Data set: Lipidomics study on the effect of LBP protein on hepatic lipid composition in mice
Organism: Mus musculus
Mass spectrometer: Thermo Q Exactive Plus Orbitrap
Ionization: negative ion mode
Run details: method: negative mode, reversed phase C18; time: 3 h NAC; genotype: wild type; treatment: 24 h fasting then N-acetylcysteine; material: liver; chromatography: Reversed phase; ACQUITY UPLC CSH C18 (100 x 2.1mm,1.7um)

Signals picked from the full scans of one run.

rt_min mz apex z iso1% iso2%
0.03 656.7148 1.5e5 - - -
0.03 673.7053 7.0e4 - - -
0.03 494.7897 6.9e4 1 27 -
0.04 348.8589 1.3e5 - - -
0.04 252.9160 9.8e4 - - -
0.04 266.9682 8.1e4 - - -
0.04 511.7930 9.1e4 - - -
0.09 225.8969 5.2e5 - - -
0.09 227.8940 1.6e5 - - -
0.32 219.8449 7.3e4 - - -
0.34 215.8680 2.8e5 - - -
0.34 217.8651 1.8e5 - - -
0.34 229.9202 1.1e5 - - -
0.34 205.8392 8.6e4 - - -
0.34 231.9174 7.7e4 - - -
0.36 207.8363 8.0e4 - - -
0.60 243.9133 7.9e4 1 23 -
0.62 242.9056 4.0e5 - - -
0.62 215.8455 3.4e5 - - -
0.62 303.8982 1.8e5 - - -
0.62 287.9034 1.4e5 1 21 -
0.62 274.8955 8.3e4 - - -
0.62 213.9182 7.4e4 - - -
0.76 201.8585 1.2e6 1 5 3
0.76 200.8512 8.3e5 - - -
0.76 299.7761 5.7e5 - - -
0.76 259.9005 3.8e5 1 6 -
0.76 202.8568 3.1e5 - - -
0.76 300.7840 3.1e5 - - -
0.76 415.8813 2.4e5 - - -
0.76 256.9061 1.7e5 - - -
0.76 216.8533 1.6e5 - - -
0.76 312.8360 1.6e5 1 27 -
0.76 358.8259 1.3e5 - - -
0.76 228.8533 1.2e5 1 22 -
0.76 260.8984 1.2e5 - - -
0.76 385.8857 1.1e5 - - -
0.76 301.7841 1.1e5 - - -
0.76 283.7812 9.4e4 - - -
0.76 216.8456 8.2e4 - - -
